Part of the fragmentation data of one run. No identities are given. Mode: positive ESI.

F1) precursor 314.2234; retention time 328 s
{"mass_to_charge": [103.0558,146.0629,170.0660,172.0795,174.0558,175.0628,176.0612,186.0556,187.0658,188.0721,189.0725,193.0902,200.0606,201.0757,202.0824,213.0770,226.1583,254.2212,258.1688,288.0752,296.3319,311.2422,312.1970], "height": [226,472,226,178,431,999,233,971,151,848,157,185,219,171,151,321,164,205,185,171,253,198,212]}

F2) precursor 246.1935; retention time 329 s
{"mass_to_charge": [146.0664,152.1447,175.0562,226.1679,230.1549,231.1584,232.1731], "height": [142,83,99,79,569,999,205]}

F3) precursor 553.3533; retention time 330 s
{"mass_to_charge": [169.0482,175.0563,194.9281,211.1295,212.1384,213.1422,219.1344,228.0892,237.1581,260.1501,302.0896,305.1328,311.2566,317.1174,340.1902,343.4073,357.1893,357.3062,358.1947,407.2735,408.2863,413.1934,490.3189], "height": [143,78,88,720,45,52,71,69,83,69,74,88,71,48,50,86,666,83,109,999,152,45,64]}

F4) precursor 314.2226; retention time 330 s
{"mass_to_charge": [146.0643,159.0215,160.0440,161.0454,167.0374,172.0836,173.0884,174.0617,175.0603,176.0697,177.0607,184.0838,185.0711,186.0518,188.0721,189.0739,190.0788,192.0731,199.0637,201.0717,245.1538,258.1492,296.3342,297.3158,300.0987,312.1916], "height": [475,133,182,189,175,189,182,210,545,203,203,189,168,621,999,168,161,147,203,133,112,189,377,147,147,119]}

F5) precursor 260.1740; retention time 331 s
{"mass_to_charge": [130.0681,146.0611,147.0696,148.0762,159.0617,173.0800,175.0612,176.0697,186.0522,188.0690,245.1070,258.1537], "height": [188,295,270,180,156,254,999,262,336,532,172,278]}

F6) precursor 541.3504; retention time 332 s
{"mass_to_charge": [82.0745,169.0367,176.0696,209.0856,211.1316,212.1382,225.1464,226.1486,243.1547,256.2068,258.1490,259.1228,260.1753,279.1869,284.1720,299.1496,313.1342,329.2400,331.1511,340.3192,357.1814,358.1935,371.2072,372.2179,395.2800,395.7479,396.2967,397.2828,441.2250,461.3043,497.2765,523.3623,538.2974], "height": [161,180,147,156,369,426,213,156,109,99,95,123,99,123,123,161,99,114,90,95,455,336,564,242,999,66,85,99,118,109,327,95,90]}

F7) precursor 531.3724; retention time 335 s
{"mass_to_charge": [81.0705,83.0500,83.0866,95.0865,97.0689,105.0712,109.1037,119.0875,135.1191,137.1337,153.1281,154.1309,155.1407,161.1326,163.1503,171.1365,179.1428,180.1461,197.1568,199.1714], "height": [96,41,67,90,56,62,48,101,266,444,999,63,95,397,43,266,363,63,65,58]}

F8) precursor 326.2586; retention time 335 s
{"mass_to_charge": [83.0474,94.0687,107.0536,158.0582,159.0710,172.0751,173.0797,182.0826,184.0812,185.0100,185.0751,186.0846,190.0409,196.0775,198.0908,200.0694,201.0443,203.0920,206.0275,213.1139,214.1200,219.0164,225.1239,227.0990,239.1260,245.1065,247.1866,253.1068,271.1300], "height": [272,223,213,233,999,747,621,213,844,252,359,291,359,204,747,262,204,242,272,204,262,184,242,136,194,262,252,359,204]}

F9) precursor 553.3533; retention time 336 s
{"mass_to_charge": [85.0280,127.0398,137.1324,162.0171,169.0489,172.0747,181.1633,187.0543,200.1684,203.0191,211.1313,212.1377,213.1416,229.1391,237.1487,239.1751,251.1001,253.1445,255.1565,258.1177,263.0980,275.1327,289.1944,298.7192,347.1134,357.1841,358.1868,376.9792,385.2184,407.2732,408.2721,409.2911,410.2950,465.2134,535.3427,551.6435], "height": [120,50,72,50,199,60,53,223,55,53,999,187,50,50,60,60,72,89,55,60,70,55,53,62,53,837,220,58,82,618,196,182,53,98,53,74]}

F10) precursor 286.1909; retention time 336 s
{"mass_to_charge": [77.0438,134.0597,145.0510,146.0612,150.0837,158.0580,159.0693,166.0662,174.0536,175.0627,176.0632,183.0643,184.0747,185.1312,186.0561,187.0571,188.0664,189.0720,200.0739,201.0815,202.0866,226.0811,284.3438], "height": [75,67,64,293,87,55,64,90,125,999,209,87,78,67,755,168,340,84,99,221,314,55,84]}

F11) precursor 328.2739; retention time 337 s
{"mass_to_charge": [140.9806,146.0198,158.0901,159.0637,160.0758,172.0762,173.0831,175.0558,184.0760,185.0863,186.0900,188.0829,213.2067,227.0981,237.1192,241.1111,273.1591,284.2467,289.1573,326.2478], "height": [100,128,90,299,230,289,218,137,299,392,72,68,72,87,65,68,62,96,72,999]}

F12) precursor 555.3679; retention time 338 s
{"mass_to_charge": [165.1559,169.0538,187.0617,197.1320,211.1287,217.0587,229.1392,237.1516,238.1315,239.1625,257.1664,260.1701,278.2076,294.1868,301.0816,326.2509,340.1071,357.1866,381.2737,383.2068,384.2211,385.2110,386.2308,387.2336,407.2810,408.2836,409.2943,410.2917,414.2946,423.2032,439.2317,467.2645,535.3236,535.4611,537.3558,553.3383], "height": [132,328,493,105,912,110,173,324,137,219,137,123,151,141,96,110,137,565,105,164,114,853,119,114,310,173,999,620,169,146,114,114,183,119,105,415]}

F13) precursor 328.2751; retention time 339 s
{"mass_to_charge": [123.1193,129.0304,146.0585,159.0671,167.0205,170.0574,172.0797,173.0837,176.0609,184.0780,185.0805,186.0926,187.0977,198.0945,226.1292,231.1311,242.1417,263.1189,273.1172,291.1445,314.2062,326.0264,326.2460], "height": [53,41,46,127,46,59,141,47,90,192,222,112,70,49,44,56,42,53,49,59,54,41,999]}

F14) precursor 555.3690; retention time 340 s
{"mass_to_charge": [158.9890,169.0531,182.1600,187.0562,201.0080,211.1301,212.1379,229.1392,239.1609,268.1722,270.1839,305.1432,313.0999,314.0971,315.1899,343.2412,357.1881,358.1833,359.2197,385.2206,386.2115,394.6694,400.8476,403.4040,407.2702,409.2904,410.2993,436.2178,437.2168,451.2238,508.3211,553.3348], "height": [50,55,76,115,57,573,89,72,249,85,42,55,46,94,46,55,559,61,59,347,46,50,70,57,89,999,92,46,72,48,42,76]}

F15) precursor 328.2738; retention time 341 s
{"mass_to_charge": [156.0770,159.0651,160.0704,168.0839,172.0807,175.0728,184.0746,185.0816,186.0844,198.0997,242.1516,243.1544,245.1064,256.1656,270.1861,270.9830,325.2500,326.2469], "height": [69,140,172,97,160,47,293,152,138,45,47,71,42,69,47,67,55,999]}

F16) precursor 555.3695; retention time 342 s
{"mass_to_charge": [127.0400,133.0361,187.0608,209.1225,211.1293,212.1272,213.1328,239.1620,254.1704,260.1705,273.1281,286.1891,288.1942,296.1694,305.1214,313.1004,357.1891,358.1812,385.2204,386.2084,409.2915,410.2957,411.3065,412.2090,423.2102,451.2333,466.2599], "height": [55,76,103,45,869,42,46,248,40,75,45,64,55,52,43,91,513,48,257,76,999,302,76,49,40,55,72]}

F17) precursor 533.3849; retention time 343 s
{"mass_to_charge": [93.0737,97.0744,107.0890,109.1035,123.1168,125.0989,135.1161,139.1103,153.1288,154.1302,163.1483,164.1512,171.1393,181.1589,182.1603,199.1670,200.1788,531.3849], "height": [58,73,56,94,74,62,417,43,999,113,670,153,344,853,51,455,75,72]}

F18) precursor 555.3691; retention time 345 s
{"mass_to_charge": [68.0531,169.0465,171.1237,177.0440,182.9875,187.0592,211.1303,212.1319,221.0365,227.1376,239.1582,240.1612,245.1059,248.3112,263.0682,272.2025,286.1689,357.1927,358.1957,359.1740,360.1922,385.2132,386.2254,409.2908,410.2924,411.2012,437.2358,535.3304], "height": [54,102,82,65,53,118,869,89,60,53,321,111,62,105,60,62,65,614,138,73,49,223,73,999,442,56,47,44]}

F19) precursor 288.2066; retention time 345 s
{"mass_to_charge": [72.8946,104.0483,130.0611,144.0860,146.0627,147.0679,159.0700,161.0457,162.0584,173.0719,174.0544,175.0638,176.0616,185.0800,186.0554,187.0617,188.0725,200.0746,201.0710,202.0882,240.1432,268.1584,286.1799], "height": [48,87,53,49,79,138,74,41,43,54,87,999,149,100,756,41,264,105,113,59,44,51,581]}

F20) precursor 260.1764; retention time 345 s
{"mass_to_charge": [107.0539,147.0544,148.0765,159.0700,160.1168,174.0544,175.0608,176.0616,186.0612,187.0624,188.0795,201.1173,214.1208,235.1222,244.1764,245.1751,258.1812], "height": [207,283,349,339,245,264,999,339,264,255,245,273,377,302,245,839,217]}

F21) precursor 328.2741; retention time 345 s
{"mass_to_charge": [137.0235,159.0620,168.0772,172.0727,174.0460,177.0356,214.1208,238.1225,255.1365,285.2698,288.2056,326.2538], "height": [325,360,325,732,232,267,244,372,314,418,279,999]}

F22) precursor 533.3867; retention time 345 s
{"mass_to_charge": [71.0508,81.0731,83.0838,93.0697,95.0864,97.0976,107.0856,109.0996,111.1126,125.1029,135.1169,139.1106,153.1273,154.1319,163.1506,164.1520,171.1376,181.1591,182.1587,199.1681,200.1756,251.0406,257.9346,292.2342], "height": [43,130,95,70,43,76,117,78,62,47,248,85,999,136,530,78,417,734,107,343,50,46,48,43]}

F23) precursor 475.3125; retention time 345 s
{"mass_to_charge": [174.0292,251.0484,252.0593,307.1106,308.1134,309.1634,313.2139,363.1758,364.1737,383.9058,473.3485], "height": [133,999,174,495,140,82,70,355,48,79,63]}

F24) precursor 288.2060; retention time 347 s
{"mass_to_charge": [105.0585,108.0521,130.0683,146.0585,147.0677,155.0918,156.0935,158.0616,162.0584,172.0755,174.0544,175.0623,176.0650,179.1024,184.0755,186.0572,187.0639,188.0690,189.0790,191.0589,198.0915,200.0741,210.0919,214.0811,229.1111,270.1766,286.1821], "height": [79,82,126,312,241,66,71,115,77,145,134,898,162,52,66,999,197,597,129,55,77,60,52,167,96,74,928]}

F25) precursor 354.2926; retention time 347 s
{"mass_to_charge": [159.0681,160.0765,163.1394,168.0772,172.0748,186.0933,198.0915,212.0644,214.1207,228.1281,229.1730,245.1473,270.1871,352.2669], "height": [224,319,231,224,999,285,143,231,136,197,183,129,129,258]}

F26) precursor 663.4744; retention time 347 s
{"mass_to_charge": [167.9863,260.1608,305.1332,316.9363,327.0815,328.0852,363.1499,383.1429,384.1527,410.2194,439.2010,440.2008,495.2642,495.9762,496.2608,497.2468,550.4938,551.3278,551.9828,552.3320,553.3390,607.3802,608.3871], "height": [133,68,123,95,92,184,95,170,119,95,614,116,999,44,222,48,78,610,68,262,150,102,130]}

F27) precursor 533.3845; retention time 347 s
{"mass_to_charge": [81.0731,95.0856,97.0994,107.0885,111.0830,135.1179,153.1286,154.1287,163.1486,164.1578,171.1387,181.1593,182.1637,199.1707], "height": [48,53,67,44,72,152,999,76,541,87,333,688,124,449]}

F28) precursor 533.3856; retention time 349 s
{"mass_to_charge": [95.0880,97.0715,107.0857,111.0813,121.1066,135.1160,153.1285,154.1303,163.1475,164.1512,171.1385,172.1414,181.1581,182.1635,199.1711,217.1812], "height": [55,50,124,59,59,350,999,43,646,94,374,54,828,143,383,45]}

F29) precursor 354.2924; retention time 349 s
{"mass_to_charge": [159.0645,172.0744,173.0800,184.0838,186.0870,220.2259,284.1703,310.2311,351.1997,351.4028,352.2639], "height": [732,999,523,302,256,244,256,279,256,256,511]}

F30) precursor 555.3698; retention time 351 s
{"mass_to_charge": [95.0892,160.0683,179.1363,183.1684,185.0798,187.0531,200.1780,211.1308,212.1385,239.1619,245.0372,268.1685,286.1820,288.1945,313.1007,342.1329,354.3005,357.1881,358.1937,383.1689,385.2136,409.2917,410.0769,410.2894,411.2911,429.2841,440.2220,452.3136,465.2150,542.5360], "height": [145,116,141,128,88,160,88,999,112,225,128,88,120,128,217,96,84,975,197,112,309,979,84,265,88,185,96,80,108,84]}

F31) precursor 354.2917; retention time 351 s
{"mass_to_charge": [97.0508,123.1196,152.9873,159.0698,172.0804,173.0801,175.0564,184.0753,186.0958,188.0923,243.1551,352.2662], "height": [245,264,323,999,920,186,362,235,235,245,196,382]}

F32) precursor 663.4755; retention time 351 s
{"mass_to_charge": [281.1183,282.1559,307.1105,327.0768,337.1990,354.2645,366.3390,374.3120,380.2672,383.1434,384.1552,407.1907,419.1622,439.2045,440.2062,443.6792,495.2652,496.2645,497.2711,519.2444,535.3887,551.3246,552.3351,553.3384,554.3215,607.3856,608.3961], "height": [91,79,79,156,59,94,71,62,115,329,112,59,56,488,162,100,952,414,59,62,56,999,223,56,76,341,156]}

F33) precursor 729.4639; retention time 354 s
{"mass_to_charge": [169.0478,172.1170,187.0534,195.9618,220.9264,256.1356,279.2723,291.1886,298.1034,315.1046,316.1079,317.1060,333.1259,339.1446,385.2170,420.2327,437.3199,438.3267,439.3261,503.2410,515.7786,531.2930,583.3828,584.3891,678.9922,685.4348,685.7335,686.4358,686.6175,687.4466,688.4578,703.4413,726.4490], "height": [149,77,80,80,91,94,55,72,61,541,66,66,166,69,55,66,422,91,52,127,69,102,204,55,105,999,44,969,44,108,61,80,88]}

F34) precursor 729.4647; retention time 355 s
{"mass_to_charge": [109.0346,153.1212,161.1262,169.0451,170.0410,172.1002,198.1628,211.1367,239.1586,246.1257,258.1490,265.2431,315.1042,316.1119,317.1112,333.1190,334.1156,344.1870,361.1719,385.2103,420.1802,421.4092,437.1908,437.3228,503.2609,519.2438,531.2711,532.2754,583.3759,584.1322,584.3633,683.6337,685.4338,686.4363,687.4445,705.5218], "height": [92,55,65,70,90,57,62,85,132,102,65,80,476,72,152,162,52,62,80,80,72,65,47,824,62,52,314,50,167,47,102,50,999,625,80,55]}

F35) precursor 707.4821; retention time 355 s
{"mass_to_charge": [71.0506,83.0881,95.0493,97.1009,109.0280,109.1012,111.0516,113.0984,125.1073,139.1072,153.1255,163.1454,171.1357,172.1447,181.1576,182.1599,191.1818,199.1683,200.1841,201.0773,209.2011,210.1931,217.1837,221.0874,227.1987,239.0843,257.0952,258.1080,275.1128,276.1068,293.1210,301.1373,332.3005,333.9991,368.3665,440.4087], "height": [56,69,95,134,65,71,74,136,117,65,169,741,63,97,999,136,132,995,65,65,56,69,112,87,175,115,104,63,180,99,93,91,93,84,56,65]}

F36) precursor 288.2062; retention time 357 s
{"mass_to_charge": [130.0682,146.0590,147.0654,162.0553,172.0753,174.0582,175.0644,176.0699,186.0567,187.0651,188.0716,189.0727,200.0718,202.0826,214.0833,217.1156,226.1162,231.1221,242.1126,260.1503,286.1827], "height": [64,130,130,42,78,75,999,42,359,95,224,94,85,104,49,56,76,47,45,47,411]}

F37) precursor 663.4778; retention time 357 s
{"mass_to_charge": [147.1239,307.1069,327.0759,334.0229,364.1585,383.1440,384.1454,439.2032,440.2020,449.2146,495.2647,496.2636,551.3283,552.3215,607.3829,608.3954,609.4037], "height": [53,84,147,43,52,261,124,463,112,48,708,234,999,217,276,65,58]}

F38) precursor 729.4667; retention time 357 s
{"mass_to_charge": [109.1013,153.1293,229.0723,239.1562,314.2184,315.1085,317.1516,371.1494,385.2240,437.3271,439.3398,583.3945,683.8846,685.4340,686.4409,687.4380,703.4250,704.4397], "height": [53,57,57,53,48,97,67,40,40,76,40,49,44,999,407,192,59,51]}

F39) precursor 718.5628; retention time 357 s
{"mass_to_charge": [85.1047,93.0677,95.0825,111.0473,135.1176,151.1481,208.0365,239.2332,240.1034,257.2489,265.2565,282.2780,308.3204,330.0159,339.2858,383.1190,390.3391,393.2157,427.8591,461.2503,575.5166,576.4983,577.5173,578.5168,579.5371], "height": [123,99,105,67,58,85,58,102,96,73,88,231,55,55,146,67,58,88,70,85,175,126,999,260,207]}

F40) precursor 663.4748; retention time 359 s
{"mass_to_charge": [105.0649,211.2110,252.0511,253.0540,293.9689,306.9169,307.1067,325.2967,327.0752,328.1078,331.2283,332.2588,342.2507,363.1790,383.0190,383.1443,384.1503,435.2608,439.1985,440.2005,441.1992,489.3173,495.2610,496.2674,497.2877,521.4106,529.2999,536.6871,547.3270,551.3286,552.3296,553.3424,586.8009,604.2688,607.3898,608.3950], "height": [84,56,58,43,68,45,134,78,132,41,66,78,47,103,41,486,72,72,688,408,54,45,999,400,66,51,43,76,56,651,229,105,45,62,278,115]}

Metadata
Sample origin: Pseudomonas aeruginosa
Instrument: microTOF LC
Preparation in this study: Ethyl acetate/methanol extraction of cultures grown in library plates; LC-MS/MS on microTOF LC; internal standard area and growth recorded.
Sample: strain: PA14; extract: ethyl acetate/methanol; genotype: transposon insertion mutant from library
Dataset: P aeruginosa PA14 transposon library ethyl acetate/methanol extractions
